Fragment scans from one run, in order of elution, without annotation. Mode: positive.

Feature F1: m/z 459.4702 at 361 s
142.115:66 159.126:83 170.998:84 213.122:70 279.153:58 312.321:100 313.313:59 315.115:83 316.172:58 356.362:63 378.205:69 395.134:56 417.141:73 457.351:61

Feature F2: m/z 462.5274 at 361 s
136.029:48 229.214:47 261.114:48 312.332:100 341.231:48 355.157:47 382.376:44 422.171:65 423.059:50 437.125:47 444.351:47 459.352:73 460.355:53 460.411:45

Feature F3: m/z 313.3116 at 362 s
104.866:78 106.088:100 112.925:83 135.005:91 159.010:59 212.986:61 230.895:68 232.885:61 250.051:96 261.220:83 263.990:93 265.016:96 277.172:74 311.203:67

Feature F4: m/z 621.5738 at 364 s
149.091:96 210.112:88 288.921:88 297.174:72 345.016:88 354.014:94 388.238:82 401.176:100 419.314:82 507.275:86 527.303:74 552.161:74 577.387:90 581.347:72

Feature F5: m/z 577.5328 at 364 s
97.000:92 117.025:72 213.971:67 219.098:81 246.912:67 329.947:86 331.090:89 354.010:69 425.719:66 434.720:75 462.248:100 508.203:84 574.362:66 575.395:88

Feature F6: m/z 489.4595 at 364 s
105.068:87 120.090:100 158.021:91 185.786:81 328.990:87 337.288:89 347.230:83 365.152:89 416.191:81 419.041:89 427.815:98 437.183:89 442.273:83 469.329:91

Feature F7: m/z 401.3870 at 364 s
135.000:35 147.937:32 190.966:42 215.920:38 264.964:46 282.284:37 283.262:100 296.292:52 297.297:38 329.159:41 381.350:41 399.158:34 399.309:45 399.381:55

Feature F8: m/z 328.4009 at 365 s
95.075:32 181.158:27 206.008:21 217.100:25 231.957:29 239.767:28 267.164:23 280.255:27 281.305:23 285.284:28 289.144:26 289.215:22 310.309:100 312.318:29

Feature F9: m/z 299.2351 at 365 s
113.058:81 130.044:61 164.979:63 184.968:58 185.046:58 240.239:66 240.264:10 241.100:63 243.122:100 257.244:64 258.244:61 273.922:44 291.820:53

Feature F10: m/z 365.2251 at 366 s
153.026:100 208.173:75 238.924:75 274.232:87 285.122:60 299.158:70 307.159:62 327.912:93 331.144:68 334.935:60 345.205:68 359.373:57 363.124:57 363.151:67

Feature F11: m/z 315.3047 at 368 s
114.979:55 136.045:55 162.101:63 174.907:72 179.105:67 216.054:55 216.122:63 226.250:54 249.919:55 277.010:51 294.051:51 296.019:74 306.883:51 313.226:100

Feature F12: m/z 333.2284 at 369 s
117.070:79 129.050:68 136.110:92 158.018:100 172.949:87 213.809:79 241.187:76 284.085:83 287.088:83 288.979:87 296.869:92 311.832:70 313.165:81 324.745:76

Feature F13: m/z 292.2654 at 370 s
98.096:25 140.108:30 142.125:50 158.118:24 160.131:100 175.998:29 176.939:28 230.777:42 241.097:24 256.974:8 273.205:33 276.904:30 290.211:33

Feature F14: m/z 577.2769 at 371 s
121.032:27 149.024:85 193.049:100 222.854:32 243.119:35 265.103:39 280.135:30 310.165:33 341.059:51 352.926:32 393.206:28 483.273:45 484.792:27 558.323:37

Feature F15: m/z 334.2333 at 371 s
96.974:34 141.090:31 175.152:24 185.117:29 203.909:23 225.198:22 268.102:23 294.249:24 294.874:27 295.222:29 297.126:26 311.962:25 332.282:24 332.329:100

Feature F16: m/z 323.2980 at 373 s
121.074:33 165.086:33 166.036:33 219.758:17 256.891:35 256.958:32 267.178:36 267.269:9 278.951:24 280.995:46 284.263:21 285.270:40 303.287:28 321.238:100

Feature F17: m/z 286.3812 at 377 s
95.089:97 131.913:100 138.985:47 173.146:63 216.066:85 244.144:44 251.129:65 284.260:63 284.290:48 284.746:84

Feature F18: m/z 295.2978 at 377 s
110.068:31 124.114:21 142.120:29 143.878:17 160.134:65 180.145:27 186.223:18 257.245:26 269.002:29 275.222:22 277.218:23 277.295:20 293.174:55 293.244:100

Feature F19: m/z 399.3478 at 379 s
89.059:8 133.087:9 151.097:21 160.928:11 199.082:11 233.126:10 257.249:8 283.262:10 296.287:11 312.085:11 319.283:100 320.282:19 397.181:7 397.283:7

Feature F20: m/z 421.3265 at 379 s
146.978:5 174.907:6 225.168:5 329.900:6 334.946:6 338.956:5 341.217:5 341.266:100 342.224:5 342.268:26 343.282:5 355.067:5 357.050:5 386.817:5

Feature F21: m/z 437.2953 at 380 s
127.911:64 145.095:85 182.917:92 223.146:85 225.135:90 225.142:84 225.151:100 241.156:77 269.185:62 281.132:80 381.167:66 421.231:64 422.253:79 435.288:67

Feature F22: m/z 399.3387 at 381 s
121.971:17 151.099:41 152.104:17 169.067:16 213.215:15 215.058:13 239.235:15 257.247:13 319.282:100 320.285:24 337.036:15 339.249:16 344.215:14 397.251:14

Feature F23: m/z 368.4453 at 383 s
102.137:50 151.117:47 252.199:58 261.053:57 270.054:58 309.195:78 310.309:50 321.287:47 325.169:47 327.246:54 329.857:62 344.389:43 345.207:100 366.880:49

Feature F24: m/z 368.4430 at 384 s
91.058:91 111.118:56 175.133:49 185.022:74 267.265:46 268.272:46 278.978:56 327.195:100 329.203:60 345.213:57 346.208:56 349.176:72 350.339:56 366.149:54

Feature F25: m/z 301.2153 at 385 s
122.988:49 205.803:36 208.101:75 210.026:68 219.125:85 225.948:56 244.094:73 245.081:68 257.242:39 283.181:66 285.173:100 285.281:68 288.266:64

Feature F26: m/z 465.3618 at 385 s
136.924:17 141.012:17 192.874:17 199.099:19 228.967:18 281.135:19 286.041:16 345.730:16 354.150:23 380.197:17 385.291:100 386.291:28 437.159:18 462.288:19

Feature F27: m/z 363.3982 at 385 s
107.047:51 119.088:57 202.188:17 261.156:23 273.248:13 280.152:39 298.108:55 302.144:100 303.152:43 316.884:40 324.065:44 348.288:34

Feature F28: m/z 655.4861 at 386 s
124.081:79 177.127:60 197.125:76 210.115:69 231.131:61 250.801:81 255.229:60 309.143:79 323.184:88 323.842:61 336.189:63 390.693:61 604.090:100 604.339:75

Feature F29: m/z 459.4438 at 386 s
115.898:68 161.082:73 267.187:71 273.146:84 275.047:100 279.166:84 351.205:75 376.161:68 402.756:82 424.821:89 456.373:66 457.253:70 457.302:66 457.309:77

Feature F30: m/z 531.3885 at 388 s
133.086:55 144.074:66 202.893:49 239.093:62 255.229:43 265.052:45 301.142:47 306.142:74 340.064:63 426.278:50 447.200:46 497.802:55 529.320:100 529.818:90

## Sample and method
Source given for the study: Homo sapiens
Instrument: maXis
Data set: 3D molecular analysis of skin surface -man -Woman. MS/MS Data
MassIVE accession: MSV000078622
